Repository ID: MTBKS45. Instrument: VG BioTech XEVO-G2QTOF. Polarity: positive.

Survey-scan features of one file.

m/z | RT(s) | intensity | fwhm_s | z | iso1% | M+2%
125.988 | 42 | 8.6e2 | 1 | - | - | -
146.165 | 42 | 2.3e3 | 3 | 1 | 11 | -
129.139 | 43 | 7.2e2 | 1 | 1 | 10 | -
202.969 | 43 | 1.5e3 | 2 | 1 | 19 | 13
130.017 | 43 | 1.2e3 | 3 | - | - | -
129.020 | 43 | 1.0e3 | 4 | - | - | -
426.901 | 43 | 7.3e2 | 1 | - | - | -
183.966 | 43 | 7.3e2 | 1 | - | - | -
224.991 | 43 | 1.9e3 | 2 | - | - | -
202.972 | 43 | 1.4e3 | 4 | - | - | -
132.998 | 43 | 9.2e2 | 4 | - | - | -
128.019 | 43 | 6.0e3 | 4 | - | - | -
151.035 | 43 | 3.8e3 | 4 | - | - | -
182.963 | 43 | 2.5e3 | 3 | - | - | -
184.961 | 43 | 9.4e2 | 3 | - | - | -
143.997 | 43 | 8.9e2 | 4 | - | - | -
110.008 | 43 | 1.4e4 | 4 | - | - | -
111.010 | 43 | 2.9e3 | 4 | - | - | -
112.006 | 43 | 2.7e3 | 4 | - | - | -
223.989 | 44 | 4.9e3 | 3 | - | - | -
225.987 | 44 | 2.0e3 | 3 | - | - | -
200.973 | 44 | 4.6e3 | 3 | - | - | -
239.967 | 44 | 1.1e3 | 3 | - | - | -
312.920 | 44 | 9.2e2 | 2 | - | - | -
242.000 | 44 | 9.7e2 | 4 | - | - | -
201.974 | 44 | 1.3e3 | 3 | - | - | -
426.899 | 44 | 9.2e2 | 1 | - | - | -
149.952 | 44 | 7.1e2 | 2 | - | - | -
198.940 | 44 | 3.2e3 | 4 | - | - | -
125.986 | 44 | 2.7e3 | 4 | - | - | -
214.918 | 44 | 1.2e3 | 3 | - | - | -
382.927 | 44 | 7.0e2 | 2 | - | - | -
216.951 | 44 | 1.4e3 | 3 | - | - | -
152.036 | 44 | 9.0e2 | 3 | - | - | -
114.987 | 45 | 1.1e3 | 3 | - | - | -
131.129 | 45 | 5.8e3 | 7 | - | - | -
114.102 | 45 | 4.3e3 | 3 | 1 | 8 | -
133.097 | 46 | 7.8e2 | 1 | - | - | -
130.086 | 46 | 7.5e2 | 1 | - | - | -
116.070 | 46 | 1.7e3 | 1 | 1 | 8 | -
406.953 | 47 | 7.6e2 | 1 | - | - | -
320.867 | 47 | 4.0e3 | 2 | 1 | 18 | 39
336.843 | 47 | 1.5e3 | 2 | 1 | 5 | 24
236.905 | 47 | 1.3e3 | 1 | - | - | -
488.790 | 47 | 1.0e3 | 1 | - | - | -
404.827 | 47 | 6.9e2 | 2 | - | - | -
209.009 | 48 | 1.8e3 | 2 | - | - | -
376.932 | 48 | 8.6e2 | 3 | - | - | -
223.025 | 48 | 1.0e3 | 2 | - | - | -
712.647 | 48 | 7.0e2 | 2 | - | - | -
460.768 | 49 | 3.2e3 | 3 | - | - | -
462.767 | 49 | 7.9e2 | 2 | - | - | -
542.731 | 49 | 8.3e3 | 2 | - | - | -
458.769 | 49 | 7.1e3 | 2 | - | - | -
626.693 | 49 | 1.7e3 | 2 | - | - | -
878.577 | 49 | 1.0e3 | 1 | - | - | -
1048.499 | 49 | 9.1e2 | 1 | - | - | -
964.536 | 49 | 9.1e2 | 1 | - | - | -
122.924 | 49 | 1.1e4 | 3 | - | - | -
544.729 | 49 | 4.8e3 | 2 | 1 | 9 | 19
208.885 | 49 | 5.4e3 | 2 | 1 | 3 | -
374.808 | 49 | 1.4e3 | 2 | - | - | -
794.617 | 49 | 1.3e3 | 2 | - | - | -
710.655 | 49 | 1.2e3 | 1 | - | - | -
880.577 | 49 | 9.8e2 | 2 | - | - | -
290.848 | 49 | 2.0e4 | 3 | 1 | 6 | 33
206.886 | 49 | 2.0e4 | 3 | - | - | -
124.923 | 49 | 1.9e3 | 3 | - | - | -
628.689 | 49 | 8.6e2 | 2 | - | - | -
546.737 | 49 | 8.1e2 | 1 | - | - | -
962.538 | 49 | 7.0e2 | 1 | - | - | -
294.844 | 49 | 1.2e3 | 2 | - | - | -
672.838 | 49 | 9.2e2 | 1 | - | - | -
502.915 | 50 | 1.1e3 | 1 | - | - | -
418.953 | 50 | 4.8e3 | 2 | 1 | 15 | 35
586.876 | 50 | 1.8e3 | 1 | - | - | -
231.990 | 50 | 6.9e2 | 3 | - | - | -
670.835 | 50 | 1.4e3 | 1 | - | - | -
336.991 | 50 | 1.3e3 | 1 | - | - | -
601.765 | 50 | 8.8e2 | 1 | - | - | -
349.883 | 50 | 1.2e3 | 1 | - | - | -
588.879 | 50 | 7.6e2 | 1 | - | - | -
189.160 | 50 | 1.1e3 | 3 | - | - | -
334.992 | 50 | 4.0e3 | 2 | 1 | 10 | -
265.922 | 50 | 1.2e3 | 1 | - | - | -
292.933 | 50 | 9.0e2 | 2 | - | - | -
251.031 | 50 | 2.0e4 | 2 | 1 | 9 | 18
292.935 | 50 | 1.6e3 | 1 | - | - | -
380.770 | 50 | 1.1e3 | 1 | - | - | -
212.851 | 50 | 4.6e3 | 3 | - | - | -
463.094 | 50 | 9.5e2 | 1 | - | - | -
151.951 | 50 | 7.3e2 | 1 | - | - | -
306.950 | 51 | 9.3e2 | 1 | - | - | -
183.960 | 51 | 8.2e2 | 1 | - | - | -
390.910 | 51 | 9.9e2 | 1 | - | - | -
463.098 | 51 | 8.8e2 | 1 | - | - | -
181.962 | 51 | 4.6e3 | 1 | - | - | -
394.026 | 51 | 8.6e2 | 1 | - | - | -
208.973 | 51 | 4.3e3 | 2 | - | - | -
196.048 | 51 | 2.9e3 | 2 | - | - | -
421.040 | 51 | 9.0e2 | 1 | - | - | -
210.970 | 51 | 7.1e2 | 1 | - | - | -
222.988 | 51 | 9.4e3 | 1 | 1 | 8 | 18
214.850 | 51 | 1.1e3 | 3 | - | - | -
435.055 | 51 | 1.1e3 | 1 | 1 | 18 | 32
324.960 | 51 | 6.9e2 | 1 | - | - | -
213.075 | 51 | 1.4e4 | 2 | 1 | 10 | 10
296.068 | 51 | 8.9e2 | 0 | - | - | -
392.997 | 51 | 7.9e2 | 1 | - | - | -
104.107 | 51 | 7.3e3 | 3 | - | - | -
158.092 | 51 | 1.9e3 | 1 | 1 | 9 | -
296.065 | 51 | 1.3e3 | 1 | - | - | -
349.230 | 51 | 9.6e2 | 1 | - | - | -
175.119 | 52 | 6.2e4 | 2 | 1 | 10 | -
222.030 | 52 | 1.5e3 | 2 | - | - | -
243.183 | 52 | 7.9e2 | 1 | - | - | -
116.070 | 52 | 7.7e2 | 2 | - | - | -
185.032 | 52 | 5.2e3 | 2 | - | - | -
349.006 | 52 | 9.6e2 | 2 | - | - | -
156.079 | 52 | 8.4e2 | 1 | - | - | -
130.050 | 52 | 1.6e4 | 2 | 1 | 6 | 1
147.076 | 52 | 8.8e3 | 2 | - | - | -
174.895 | 52 | 2.2e3 | 3 | - | - | -
105.110 | 52 | 7.3e2 | 2 | - | - | -
184.073 | 52 | 1.6e3 | 1 | - | - | -
167.022 | 52 | 8.3e2 | 2 | - | - | -
208.970 | 52 | 7.9e2 | 1 | - | - | -
323.942 | 52 | 7.3e2 | 1 | - | - | -
310.828 | 52 | 1.2e3 | 2 | - | - | -
258.111 | 53 | 1.1e3 | 3 | - | - | -
214.059 | 53 | 8.1e2 | 3 | - | - | -
148.061 | 54 | 1.5e3 | 3 | - | - | -
159.077 | 54 | 1.2e3 | 2 | - | - | -
252.973 | 54 | 9.6e2 | 3 | - | - | -
215.018 | 54 | 7.1e2 | 2 | - | - | -
212.845 | 55 | 8.1e2 | 1 | - | - | -
265.114 | 55 | 7.4e2 | 2 | - | - | -
407.902 | 56 | 7.3e2 | 1 | - | - | -
271.976 | 56 | 1.5e3 | 1 | - | - | -
265.111 | 56 | 7.4e2 | 4 | - | - | -
467.030 | 56 | 7.9e2 | 1 | 1 | 21 | -
234.020 | 57 | 1.6e4 | 2 | 1 | 9 | 14
429.075 | 57 | 2.2e3 | 1 | 1 | 15 | 21
342.132 | 57 | 1.9e3 | 2 | - | - | -
343.114 | 57 | 7.1e2 | 1 | - | - | -
370.173 | 57 | 8.0e2 | 1 | 1 | 16 | -
196.063 | 57 | 3.9e4 | 3 | 1 | 9 | 6
391.119 | 57 | 8.5e3 | 2 | 1 | 20 | -
343.121 | 57 | 9.1e2 | 2 | - | - | -
117.072 | 57 | 7.8e2 | 1 | - | - | -
393.116 | 58 | 1.2e3 | 2 | 1 | 15 | -
311.127 | 58 | 9.6e3 | 2 | 1 | 14 | 6
407.113 | 58 | 8.1e2 | 2 | - | - | -
256.083 | 58 | 7.1e2 | 2 | - | - | -
116.070 | 58 | 1.1e4 | 3 | - | - | -
553.115 | 58 | 1.2e3 | 2 | - | - | -
212.059 | 58 | 2.5e3 | 3 | - | - | -
182.030 | 58 | 1.3e3 | 2 | 1 | 16 | 12
360.096 | 58 | 1.1e3 | 1 | - | - | -
244.091 | 58 | 1.0e3 | 1 | - | - | -
553.153 | 58 | 1.7e3 | 1 | 1 | 20 | -
198.042 | 58 | 1.3e3 | 1 | - | - | -
244.094 | 58 | 1.2e3 | 2 | - | - | -
141.018 | 58 | 1.1e3 | 3 | - | - | -
396.054 | 58 | 4.5e3 | 3 | 1 | 14 | 18
381.078 | 58 | 2.5e3 | 4 | 1 | 19 | -
177.039 | 58 | 1.3e3 | 3 | - | - | -
438.055 | 58 | 7.0e2 | 2 | - | - | -
358.098 | 59 | 8.3e3 | 3 | 1 | 19 | -
344.082 | 59 | 1.2e3 | 2 | - | - | -
513.965 | 59 | 9.4e2 | 4 | - | - | -
612.164 | 59 | 9.2e2 | 2 | - | - | -
117.074 | 59 | 8.6e2 | 2 | - | - | -
382.038 | 59 | 8.1e2 | 3 | - | - | -
476.010 | 59 | 2.2e3 | 3 | 1 | 22 | 23
327.122 | 59 | 7.9e2 | 2 | 1 | 22 | -
332.134 | 59 | 8.8e2 | 3 | - | - | -
263.016 | 59 | 1.4e3 | 8 | - | - | -
302.135 | 59 | 1.0e3 | 3 | - | - | -
196.046 | 59 | 6.9e3 | 2 | - | - | -
309.091 | 60 | 7.7e2 | 1 | - | - | -
189.039 | 60 | 7.0e2 | 3 | 1 | 18 | -
118.085 | 61 | 1.5e3 | 4 | - | - | -
346.046 | 61 | 1.0e3 | 4 | - | - | -
396.049 | 62 | 8.2e2 | 2 | 1 | 18 | -
308.091 | 63 | 7.6e3 | 16 | - | - | -
311.127 | 64 | 7.7e2 | 2 | - | - | -
179.048 | 64 | 1.2e3 | 5 | - | - | -
309.094 | 65 | 1.4e3 | 7 | - | - | -
309.092 | 66 | 1.0e3 | 1 | - | - | -
309.098 | 76 | 8.7e2 | 1 | - | - | -
175.119 | 79 | 9.5e2 | 9 | - | - | -
212.059 | 79 | 1.9e3 | 3 | 1 | 13 | -
118.086 | 79 | 1.3e3 | 5 | - | - | -
182.031 | 83 | 1.2e3 | 2 | - | - | -
302.133 | 84 | 1.3e3 | 3 | - | - | -
169.036 | 86 | 1.9e3 | 5 | - | - | -
175.119 | 88 | 7.0e2 | 5 | 1 | 16 | -
310.087 | 89 | 1.2e3 | 2 | 1 | 15 | -
158.961 | 92 | 8.7e2 | 11 | - | - | -
233.059 | 93 | 1.3e3 | 4 | - | - | -
179.049 | 93 | 3.2e3 | 7 | 1 | 8 | 6
308.091 | 93 | 2.3e4 | 8 | 1 | 16 | -
162.022 | 93 | 1.1e3 | 6 | - | - | -
233.059 | 95 | 7.6e2 | 1 | - | - | -
141.958 | 101 | 1.0e3 | 11 | - | - | -
196.046 | 104 | 1.7e4 | 3 | 1 | 10 | 11
795.144 | 104 | 1.3e3 | 2 | 1 | 45 | 29
130.032 | 104 | 7.3e2 | 2 | - | - | -
146.063 | 104 | 1.5e3 | 2 | - | - | -
411.009 | 104 | 8.4e2 | 3 | - | - | -
358.098 | 104 | 1.1e4 | 2 | 1 | 18 | 14
396.054 | 104 | 1.3e3 | 3 | 1 | 19 | 15
128.052 | 105 | 7.4e2 | 3 | - | - | -
132.048 | 105 | 8.6e2 | 2 | - | - | -
438.058 | 105 | 7.6e2 | 2 | 1 | 8 | -
332.134 | 106 | 2.7e3 | 3 | 1 | 15 | 5
130.049 | 106 | 1.2e3 | 3 | - | - | -
136.075 | 109 | 1.8e3 | 2 | - | - | -
182.081 | 109 | 8.3e3 | 3 | 1 | 13 | 2
307.084 | 109 | 7.0e2 | 1 | - | - | -
165.054 | 109 | 3.6e3 | 3 | - | - | -
127.039 | 110 | 1.0e3 | 3 | - | - | -
247.057 | 110 | 9.6e2 | 2 | - | - | -
424.061 | 110 | 7.3e2 | 2 | - | - | -
470.106 | 110 | 1.9e3 | 2 | 1 | 31 | 7
145.049 | 110 | 1.6e3 | 3 | - | - | -
231.084 | 110 | 8.4e2 | 3 | - | - | -
163.060 | 111 | 1.0e3 | 3 | - | - | -
241.156 | 112 | 8.2e2 | 3 | - | - | -
121.065 | 112 | 1.6e3 | 3 | - | - | -
372.115 | 116 | 1.2e3 | 3 | 1 | 27 | -
160.080 | 116 | 8.9e2 | 1 | - | - | -
210.063 | 116 | 1.8e3 | 2 | - | - | -
132.102 | 118 | 1.7e4 | 3 | - | - | -
133.105 | 118 | 1.7e3 | 2 | - | - | -
180.088 | 121 | 1.8e3 | 2 | - | - | -
254.162 | 123 | 1.0e3 | 3 | - | - | -
203.081 | 125 | 7.8e2 | 2 | - | - | -
306.101 | 126 | 4.9e3 | 3 | 1 | 14 | 10
307.098 | 126 | 7.1e2 | 1 | - | - | -
146.061 | 127 | 7.7e2 | 2 | - | - | -
538.127 | 127 | 9.1e2 | 3 | - | - | -
286.140 | 131 | 1.1e3 | 4 | - | - | -
226.072 | 132 | 4.1e3 | 3 | 1 | 17 | 2
209.044 | 132 | 1.5e3 | 3 | 1 | 14 | -
180.066 | 132 | 1.0e3 | 2 | 1 | 17 | -
210.076 | 133 | 4.0e3 | 3 | 1 | 14 | -
164.071 | 133 | 1.4e3 | 2 | - | - | -
192.066 | 133 | 9.0e2 | 2 | - | - | -
146.063 | 135 | 2.4e3 | 3 | - | - | -
289.070 | 136 | 3.0e3 | 3 | - | - | -
139.040 | 136 | 8.0e2 | 1 | - | - | -
138.055 | 137 | 9.2e2 | 2 | - | - | -
291.085 | 137 | 9.1e2 | 1 | 1 | 11 | -
454.171 | 141 | 1.3e3 | 2 | 1 | 26 | 8
166.086 | 141 | 3.0e4 | 3 | - | - | -
131.049 | 141 | 1.4e3 | 2 | - | - | -
149.060 | 141 | 1.2e3 | 2 | - | - | -
120.081 | 141 | 1.7e4 | 3 | 1 | 11 | -
167.090 | 141 | 3.8e3 | 2 | - | - | -
485.212 | 141 | 2.4e3 | 3 | 1 | 21 | -
358.090 | 142 | 1.5e3 | 7 | 1 | 18 | -
240.051 | 143 | 4.7e3 | 3 | 1 | 14 | 3
365.194 | 144 | 6.9e2 | 1 | - | - | -
384.115 | 144 | 1.0e3 | 2 | - | - | -
365.191 | 145 | 9.8e2 | 3 | - | - | -
158.081 | 145 | 3.3e3 | 5 | 1 | 11 | -
320.134 | 145 | 7.1e2 | 3 | - | - | -
231.050 | 147 | 1.3e3 | 2 | - | - | -
127.038 | 147 | 1.2e3 | 2 | 1 | 7 | -
333.058 | 147 | 1.2e3 | 2 | - | - | -
312.129 | 147 | 8.3e2 | 3 | 1 | 17 | -
220.118 | 149 | 3.3e3 | 2 | 1 | 12 | -
206.046 | 149 | 1.1e3 | 2 | - | - | -
206.044 | 150 | 1.1e3 | 1 | - | - | -
192.143 | 152 | 8.5e2 | 1 | - | - | -
192.140 | 153 | 1.2e3 | 1 | - | - | -
392.096 | 156 | 9.0e2 | 2 | - | - | -
392.101 | 156 | 9.6e2 | 3 | - | - | -
188.110 | 156 | 1.1e3 | 2 | 1 | 12 | -
400.143 | 156 | 7.5e2 | 2 | 1 | 21 | -
238.093 | 156 | 1.1e3 | 3 | - | - | -
130.064 | 158 | 8.0e2 | 2 | - | - | -
186.959 | 159 | 7.0e2 | 1 | - | - | -
339.107 | 163 | 1.9e3 | 4 | 1 | 18 | -
188.071 | 170 | 1.3e4 | 2 | 1 | 15 | 2
205.097 | 170 | 5.6e3 | 2 | - | - | -
206.101 | 170 | 8.1e2 | 1 | - | - | -
395.014 | 171 | 8.0e2 | 1 | - | - | -
395.018 | 171 | 8.8e2 | 2 | - | - | -
180.051 | 171 | 5.5e3 | 3 | 1 | 10 | 12
342.105 | 171 | 4.2e3 | 3 | 1 | 15 | -
132.048 | 171 | 2.0e3 | 3 | 1 | 11 | -
162.041 | 172 | 2.3e3 | 3 | 1 | 18 | -
536.129 | 172 | 1.0e3 | 2 | - | - | -
324.094 | 172 | 2.4e3 | 2 | - | - | -
114.037 | 172 | 9.2e2 | 2 | - | - | -
225.077 | 181 | 1.3e3 | 3 | - | - | -
202.127 | 182 | 3.8e3 | 3 | 1 | 12 | -
253.112 | 182 | 1.0e3 | 2 | - | - | -
184.116 | 182 | 7.2e2 | 2 | - | - | -
254.106 | 182 | 8.8e2 | 3 | 1 | 19 | -
416.160 | 182 | 7.2e2 | 1 | - | - | -
252.110 | 183 | 6.2e3 | 3 | - | - | -
414.162 | 183 | 3.4e3 | 3 | 1 | 26 | -
370.117 | 184 | 6.9e2 | 3 | - | - | -
422.024 | 184 | 7.4e2 | 3 | - | - | -
207.060 | 184 | 1.2e4 | 3 | 1 | 13 | 5
369.112 | 184 | 3.4e3 | 3 | - | - | -
130.065 | 184 | 2.9e3 | 3 | - | - | -
235.076 | 184 | 7.1e2 | 2 | - | - | -
611.163 | 186 | 2.9e3 | 3 | 1 | 33 | -
757.221 | 186 | 9.3e3 | 3 | 1 | 41 | -
449.109 | 186 | 2.9e3 | 3 | 1 | 19 | -
369.117 | 189 | 7.3e2 | 1 | - | - | -
186.957 | 189 | 7.4e2 | 9 | - | - | -
207.064 | 190 | 1.1e3 | 2 | - | - | -
353.131 | 191 | 6.9e2 | 2 | 1 | 23 | -
353.137 | 191 | 7.4e2 | 1 | - | - | -
1137.292 | 192 | 8.1e2 | 1 | 1 | 55 | -
434.119 | 195 | 7.1e2 | 1 | - | - | -
1137.293 | 195 | 8.3e2 | 2 | - | - | -
596.167 | 195 | 1.2e3 | 1 | - | - | -
741.224 | 195 | 9.2e3 | 3 | 1 | 36 | 11
433.112 | 195 | 3.3e3 | 2 | 1 | 27 | -
440.153 | 195 | 7.0e2 | 1 | - | - | -
595.165 | 195 | 3.7e3 | 3 | 1 | 30 | -
207.065 | 196 | 1.6e3 | 4 | - | - | -
353.135 | 196 | 1.3e3 | 2 | - | - | -
595.168 | 198 | 1.2e3 | 1 | - | - | -
773.215 | 200 | 2.8e3 | 2 | - | - | -
774.217 | 201 | 9.2e2 | 3 | - | - | -
440.044 | 202 | 1.0e3 | 1 | - | - | -
225.076 | 202 | 1.3e4 | 3 | 1 | 13 | 2
208.069 | 202 | 4.9e3 | 3 | - | - | -
441.046 | 202 | 8.6e2 | 3 | - | - | -
207.066 | 202 | 3.5e4 | 3 | - | - | -
425.084 | 202 | 2.4e3 | 3 | - | - | -
175.039 | 202 | 1.9e3 | 3 | 1 | 16 | -
432.187 | 202 | 1.0e3 | 2 | 1 | 24 | -
404.154 | 202 | 9.1e2 | 2 | - | - | -
387.128 | 202 | 9.1e2 | 2 | - | - | -
664.110 | 202 | 7.2e2 | 2 | - | - | -
386.121 | 203 | 1.2e3 | 3 | - | - | -
224.069 | 203 | 1.8e3 | 3 | - | - | -
440.040 | 204 | 1.0e3 | 4 | - | - | -
538.193 | 204 | 9.1e2 | 2 | 1 | 30 | -
1257.349 | 205 | 8.6e2 | 3 | - | - | -
207.138 | 206 | 1.5e3 | 2 | 1 | 12 | -
189.128 | 206 | 8.6e2 | 1 | 1 | 13 | -
193.126 | 206 | 1.8e3 | 2 | - | - | -
449.107 | 207 | 4.4e3 | 3 | - | - | -
611.161 | 207 | 1.9e4 | 3 | 1 | 33 | -
613.167 | 207 | 1.7e3 | 2 | - | - | -
209.154 | 207 | 1.1e3 | 2 | - | - | -
425.084 | 208 | 7.4e2 | 1 | - | - | -
404.156 | 208 | 1.0e3 | 2 | - | - | -
208.069 | 209 | 7.9e2 | 3 | - | - | -
399.122 | 210 | 3.3e3 | 3 | 1 | 23 | -
237.070 | 210 | 5.2e3 | 3 | 1 | 12 | -
160.076 | 210 | 3.2e3 | 2 | 1 | 16 | -
757.217 | 210 | 7.2e2 | 1 | - | - | -
354.119 | 212 | 8.6e2 | 2 | - | - | -
233.085 | 212 | 1.0e3 | 3 | - | - | -
758.222 | 212 | 8.7e2 | 3 | - | - | -
189.129 | 213 | 8.8e2 | 0 | - | - | -
757.217 | 213 | 2.1e3 | 3 | - | - | -
208.142 | 213 | 1.3e3 | 2 | - | - | -
209.154 | 213 | 1.6e3 | 2 | - | - | -
425.158 | 213 | 1.1e3 | 3 | 1 | 33 | -
432.264 | 213 | 8.5e2 | 3 | - | - | -
1343.351 | 213 | 7.4e3 | 4 | 1 | 72 | 30
225.149 | 213 | 8.4e2 | 2 | 1 | 24 | -
207.139 | 214 | 5.8e3 | 3 | - | - | -
191.144 | 214 | 7.4e2 | 3 | - | - | -
189.126 | 214 | 7.5e2 | 2 | 1 | 22 | -
1346.360 | 214 | 8.8e2 | 3 | 1 | 26 | -
189.131 | 214 | 6.9e2 | 1 | - | - | -
209.152 | 214 | 7.4e2 | 1 | - | - | -
340.114 | 216 | 8.8e2 | 2 | - | - | -
809.251 | 216 | 1.3e3 | 3 | - | - | -
647.198 | 216 | 1.4e3 | 2 | - | - | -
321.097 | 216 | 1.2e3 | 3 | - | - | -
339.109 | 216 | 3.9e3 | 2 | 1 | 20 | -
647.207 | 217 | 7.7e2 | 1 | - | - | -
354.120 | 218 | 1.4e3 | 2 | - | - | -
111.022 | 218 | 7.1e2 | 2 | - | - | -
207.066 | 218 | 2.2e3 | 3 | 1 | 19 | -
186.957 | 218 | 7.1e2 | 4 | - | - | -
160.076 | 219 | 2.6e3 | 2 | - | - | -
353.172 | 219 | 9.6e2 | 2 | - | - | -
191.144 | 219 | 7.3e2 | 3 | - | - | -
209.155 | 220 | 2.2e3 | 3 | - | - | -
434.119 | 220 | 1.1e3 | 2 | 1 | 13 | -
235.182 | 221 | 4.6e4 | 3 | 1 | 20 | -
595.167 | 221 | 1.4e4 | 4 | 1 | 32 | 10
433.114 | 221 | 4.2e3 | 2 | - | - | -
237.188 | 221 | 9.8e2 | 3 | - | - | -
172.098 | 223 | 2.7e3 | 3 | 1 | 13 | -
